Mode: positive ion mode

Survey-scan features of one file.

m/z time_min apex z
569.308 2.98 9.8e3 -
442.763 2.98 9.0e3 2
514.222 2.98 8.2e3 2
515.207 2.98 6.3e3 -
541.180 2.98 6.1e3 -
377.414 2.98 5.1e3 -
475.735 2.98 4.4e3 2
533.191 2.98 3.6e3 -
503.231 2.98 2.0e4 2
469.213 2.98 1.7e4 1
348.474 2.98 1.1e4 -
884.517 2.98 1.1e4 1
377.165 2.98 7.0e3 2
381.845 2.98 6.8e3 3
461.738 2.98 6.7e3 -
906.498 2.98 6.5e3 1
753.322 2.98 6.5e3 2
515.942 2.98 6.1e3 3
621.649 2.98 4.7e3 3
361.121 2.98 4.4e3 3
489.903 2.98 4.3e3 3
687.381 2.98 4.2e3 2
705.846 2.98 3.5e3 -
624.618 2.99 1.9e4 3
917.446 2.99 1.6e4 2
441.294 2.99 1.2e4 -
578.622 2.99 1.0e4 -
478.204 2.99 6.9e3 2
375.580 2.99 6.4e3 -
478.453 2.99 6.3e3 -
619.293 2.99 5.4e3 3
458.591 2.99 5.2e3 3
578.955 2.99 5.0e3 3
304.485 2.99 4.0e3 3
936.420 2.99 3.9e3 2
437.253 3.00 1.8e4 2
523.932 3.00 1.2e4 3
375.373 3.00 9.6e3 -
469.469 3.00 8.4e3 -
592.368 3.00 7.9e3 -
405.523 3.00 7.4e3 3
676.384 3.00 7.2e3 -
637.265 3.00 5.6e3 3
357.672 3.00 5.5e3 2
464.972 3.00 5.4e3 2
257.979 3.00 4.4e3 -
664.662 3.00 2.1e4 3
436.753 3.00 1.1e4 -
375.172 3.00 7.9e3 -
508.487 3.00 6.3e3 -
482.590 3.01 1.4e4 3
183.185 3.01 6.1e3 -
508.237 3.01 6.1e3 -
432.223 3.01 5.0e3 -
432.475 3.01 4.4e3 -
495.244 3.01 3.6e3 -
524.783 3.01 2.1e4 2
237.210 3.01 8.3e3 2
541.573 3.01 6.2e3 -
362.839 3.01 5.6e3 3
723.375 3.01 5.4e3 2
541.321 3.01 5.0e3 2
433.459 3.01 5.0e3 -
433.259 3.01 4.2e3 -
473.409 3.01 4.1e3 -
721.756 3.01 3.4e3 -
198.941 3.02 1.7e4 -
151.035 3.02 8.2e3 -
120.082 3.02 8.1e3 -
280.097 3.02 6.2e3 -
813.484 3.02 5.2e3 -
126.989 3.02 4.6e3 -
658.678 3.02 3.5e3 -
765.381 3.03 1.4e4 2
508.294 3.03 1.3e4 2
475.648 3.03 9.1e3 2
523.242 3.03 5.3e3 3
589.319 3.03 5.0e3 2
684.814 3.03 4.4e3 -
513.799 3.03 4.0e3 -
494.258 3.03 3.7e3 -
449.686 3.03 3.6e3 -
351.846 3.03 3.6e3 -
448.688 3.03 9.2e3 2
407.140 3.03 7.2e3 2
472.770 3.03 6.0e3 2
613.335 3.03 4.7e3 -
317.434 3.03 4.5e3 -
438.701 3.03 4.4e3 -
849.390 3.04 2.4e4 2
579.247 3.04 2.1e4 3
770.889 3.04 1.6e4 2
561.273 3.04 1.5e4 3
841.406 3.04 1.4e4 2
425.952 3.04 1.1e4 -
434.689 3.04 1.0e4 -
434.939 3.04 1.0e4 -
421.206 3.04 9.6e3 2
868.361 3.04 8.8e3 2
608.385 3.04 8.4e3 -
591.898 3.04 6.8e3 3
860.379 3.04 6.7e3 2
729.388 3.04 6.0e3 2
735.372 3.04 6.0e3 2
571.919 3.04 5.7e3 3
429.191 3.04 4.5e3 2
408.250 3.04 3.9e3 -
573.921 3.04 7.6e3 3
274.639 3.04 5.7e3 -
497.910 3.04 5.6e3 -
426.212 3.04 5.0e3 -
499.245 3.04 3.9e3 -
586.571 3.04 3.8e3 3
547.262 3.04 3.8e3 -
665.348 3.05 1.2e4 1
352.151 3.05 5.6e3 -
643.653 3.05 5.4e3 -
498.252 3.05 5.4e3 2
274.134 3.05 1.3e4 -
527.761 3.05 1.2e4 2
498.503 3.05 4.2e3 -
780.390 3.06 1.1e4 -
532.917 3.06 9.6e3 3
400.193 3.06 8.6e3 -
524.940 3.06 2.0e4 3
780.398 3.06 9.5e3 2
537.588 3.06 8.1e3 3
786.905 3.06 7.9e3 2
399.940 3.06 6.8e3 -
518.934 3.06 4.6e3 3
403.442 3.06 3.9e3 -
633.823 3.07 1.2e4 2
633.568 3.07 9.1e3 2
643.317 3.07 7.1e3 -
844.423 3.07 4.9e3 1
845.091 3.07 4.7e3 -
690.351 3.07 4.6e3 1
607.562 3.07 4.6e3 2
607.312 3.07 3.5e3 2
443.769 3.08 3.8e3 2
588.873 3.08 3.5e3 2
496.590 3.08 9.9e3 3
721.344 3.08 8.7e3 2
491.941 3.08 8.1e3 -
558.607 3.08 7.4e3 3
640.295 3.08 6.1e3 3
817.935 3.08 6.0e3 2
493.881 3.08 5.5e3 3
480.723 3.08 5.2e3 -
370.663 3.08 4.9e3 -
609.805 3.08 4.9e3 2
609.554 3.08 3.9e3 2
364.648 3.08 3.8e3 -
370.914 3.08 3.5e3 -
736.871 3.09 1.3e4 2
480.472 3.09 5.5e3 2
940.952 3.09 4.3e3 2
536.249 3.09 4.2e3 3
427.481 3.09 3.7e3 -
556.989 3.09 1.1e4 3
541.787 3.09 6.3e3 2
491.254 3.09 5.6e3 3
652.410 3.09 5.1e3 1
504.572 3.09 3.7e3 -
614.344 3.10 1.3e4 3
558.327 3.10 9.2e3 2
326.064 3.10 3.8e3 -
255.942 3.10 1.3e4 -
423.572 3.10 5.7e3 3
443.005 3.10 4.4e3 -
634.853 3.10 4.2e3 -
442.756 3.11 4.8e3 2
548.049 3.11 1.8e4 -
498.232 3.11 1.7e4 2
243.206 3.11 1.6e4 -
498.479 3.11 1.5e4 2
547.799 3.11 1.4e4 2
730.390 3.11 6.7e3 -
730.060 3.11 5.8e3 3
826.407 3.11 5.4e3 2
548.551 3.11 5.2e3 -
658.648 3.11 5.1e3 3
663.971 3.12 1.5e4 3
976.477 3.12 1.0e4 2
612.064 3.12 5.2e3 -
612.312 3.12 5.0e3 -
676.620 3.12 4.5e3 3
564.296 3.12 4.1e3 -
668.127 3.12 3.8e3 2
962.491 3.12 2.2e4 1
984.475 3.12 1.8e4 1
503.728 3.12 1.1e4 2
978.459 3.12 9.1e3 1
261.157 3.12 5.7e3 -
308.175 3.12 4.6e3 3
314.795 3.12 4.5e3 3
300.119 3.12 4.1e3 3
451.219 3.12 4.1e3 -
416.199 3.12 3.8e3 2
497.218 3.12 3.6e3 -
611.814 3.12 3.6e3 -
500.721 3.13 1.7e4 2
556.323 3.13 1.6e4 3
461.754 3.13 1.4e4 2
793.440 3.13 1.2e4 1
503.735 3.13 1.1e4 2
321.499 3.13 1.1e4 3
489.323 3.13 9.1e3 -
245.372 3.13 8.6e3 -
935.985 3.13 6.7e3 -
446.260 3.13 5.6e3 -
823.450 3.13 5.4e3 1
540.207 3.13 5.0e3 2
492.739 3.13 4.9e3 2
593.327 3.13 4.7e3 1
675.626 3.13 4.0e3 3
449.676 3.13 3.9e3 2
339.474 3.13 3.9e3 3
543.210 3.13 3.8e3 2
431.201 3.13 3.6e3 -
120.080 3.13 3.6e3 -
463.704 3.13 3.5e3 -
936.130 3.13 7.2e3 -
936.275 3.13 5.9e3 -
936.416 3.13 4.8e3 -
694.348 3.13 4.1e3 3
936.560 3.13 3.8e3 -
962.856 3.14 5.3e3 -
273.166 3.14 1.5e4 1
962.707 3.14 4.6e3 -
962.993 3.14 3.6e3 -
713.423 3.15 4.5e3 -
301.071 3.15 3.4e3 -
444.264 3.15 4.0e3 -
260.185 3.16 5.6e3 -
173.079 3.16 4.0e3 -
585.275 3.16 4.4e3 3
394.197 3.17 6.8e3 1
876.910 3.17 4.7e3 2
277.066 3.17 4.1e3 -
713.685 3.17 1.5e4 3
527.946 3.17 6.9e3 3
541.280 3.17 6.3e3 3
584.943 3.17 5.0e3 3
744.365 3.17 4.8e3 2
169.045 3.17 3.7e3 -
791.418 3.17 3.7e3 1
569.268 3.18 5.7e3 3
545.004 3.18 3.6e3 2
229.139 3.19 1.3e4 -
241.105 3.19 8.9e3 -
521.803 3.19 6.6e3 2
505.297 3.19 5.6e3 3
569.274 3.19 5.5e3 3
544.280 3.19 1.8e4 2
255.945 3.19 1.4e4 -
477.306 3.19 9.1e3 2
375.838 3.19 4.5e3 3
463.215 3.20 4.1e3 2
599.062 3.20 4.0e3 2
887.480 3.20 4.0e3 1
516.302 3.20 3.8e3 -
400.534 3.20 4.9e3 3
257.975 3.20 4.4e3 -
621.272 3.20 4.1e3 3
608.625 3.21 9.2e3 3
912.432 3.21 8.3e3 2
188.069 3.21 4.1e3 -
503.784 3.21 2.4e4 -
503.536 3.21 2.0e4 2
626.859 3.21 1.9e4 2
504.288 3.21 6.2e3 -
430.242 3.22 2.1e4 1
671.045 3.22 8.2e3 3
548.791 3.22 5.5e3 2
271.114 3.22 5.1e3 -
549.288 3.22 3.8e3 -
682.859 3.22 3.4e3 2
789.469 3.22 1.9e4 1
414.212 3.22 1.2e4 2
82.014 3.22 4.7e3 -
614.987 3.23 3.5e3 3
576.320 3.23 1.4e4 -
840.947 3.23 5.7e3 2
576.827 3.23 4.6e3 -
767.756 3.23 4.0e3 3
218.974 3.23 3.9e3 -
737.882 3.23 3.6e3 2
431.708 3.24 2.4e4 2
560.970 3.24 2.1e4 3
689.901 3.24 1.5e4 2
791.420 3.24 1.2e4 2
576.071 3.24 1.1e4 2
709.869 3.24 7.7e3 2
738.902 3.24 6.5e3 2
633.145 3.24 5.7e3 -
791.168 3.24 5.5e3 2
573.620 3.24 5.4e3 3
430.467 3.24 4.9e3 -
430.717 3.24 4.3e3 -
654.382 3.24 4.0e3 -
593.797 3.24 3.8e3 -
791.669 3.24 8.7e3 -
406.193 3.24 6.7e3 2
709.619 3.24 4.4e3 2
645.594 3.25 1.3e4 -
645.853 3.25 9.5e3 -
633.545 3.25 7.6e3 -
626.836 3.25 4.9e3 2
646.095 3.25 4.6e3 -
655.080 3.25 4.6e3 2
645.339 3.25 9.9e3 1
610.600 3.25 8.8e3 -
671.843 3.25 7.4e3 2
610.355 3.25 5.6e3 2
860.119 3.25 5.0e3 3
496.624 3.25 4.3e3 3
529.213 3.25 4.1e3 -
663.667 3.25 3.5e3 -
440.532 3.26 5.8e3 3
644.333 3.26 4.9e3 2
563.808 3.26 8.8e3 2
652.309 3.26 7.9e3 2
660.293 3.26 6.2e3 2
422.894 3.26 3.9e3 -
663.306 3.26 3.7e3 -
738.004 3.27 5.5e3 3
167.549 3.27 5.0e3 -
435.209 3.27 3.9e3 -
967.471 3.27 3.8e3 2
259.203 3.27 2.1e4 -
725.356 3.27 1.3e4 3
683.014 3.27 1.3e4 3
567.294 3.27 6.1e3 2
733.061 3.27 5.4e3 3
743.327 3.27 5.4e3 3
557.999 3.27 5.2e3 2
557.747 3.27 4.7e3 2
544.512 3.27 4.7e3 2
544.764 3.27 4.1e3 -
544.270 3.27 4.0e3 -
730.679 3.28 2.0e4 3
666.347 3.28 6.0e3 2
149.045 3.28 3.9e3 -
203.063 3.29 1.2e4 1
758.424 3.30 7.4e3 -
299.110 3.30 2.0e4 1
425.624 3.31 8.0e3 2
774.347 3.31 7.1e3 1
643.255 3.31 4.2e3 -
796.331 3.31 3.9e3 -
736.879 3.31 6.5e3 -
735.380 3.31 4.3e3 2
398.665 3.31 3.7e3 -
557.313 3.32 4.3e3 -
285.131 3.32 7.4e3 -
575.995 3.32 4.5e3 -
185.114 3.33 1.4e4 -
743.392 3.33 1.1e4 3
659.828 3.33 1.1e4 -
861.266 3.33 4.1e3 -
781.411 3.33 3.9e3 -
857.470 3.33 2.3e4 -
769.239 3.33 2.2e4 -
591.644 3.33 2.1e4 3
857.572 3.33 1.8e4 -
845.968 3.33 1.5e4 -
714.982 3.33 1.4e4 -
705.391 3.33 1.2e4 -
952.853 3.33 9.9e3 -
857.772 3.33 9.5e3 -
846.267 3.33 9.5e3 -
650.981 3.33 8.4e3 -
952.965 3.33 7.2e3 -
705.560 3.33 5.5e3 -
604.292 3.33 5.1e3 3
886.961 3.33 5.0e3 2
453.722 3.33 4.9e3 -
637.331 3.33 4.1e3 2
247.086 3.33 3.7e3 -
715.148 3.33 3.5e3 -
592.646 3.33 3.4e3 -
769.249 3.34 2.1e4 -
705.225 3.34 1.9e4 -
846.066 3.34 1.4e4 -
696.342 3.34 1.3e4 3
952.409 3.34 1.2e4 3
527.255 3.34 9.5e3 -
714.314 3.34 7.3e3 1
769.606 3.34 7.0e3 -
826.407 3.34 6.0e3 2
651.211 3.34 5.3e3 -
453.471 3.34 4.9e3 -
708.990 3.34 4.8e3 3
522.759 3.34 4.5e3 2
627.313 3.34 3.7e3 -
830.586 3.34 3.5e3 -
273.085 3.34 2.2e4 -
714.809 3.34 2.0e4 -
779.888 3.34 1.6e4 -
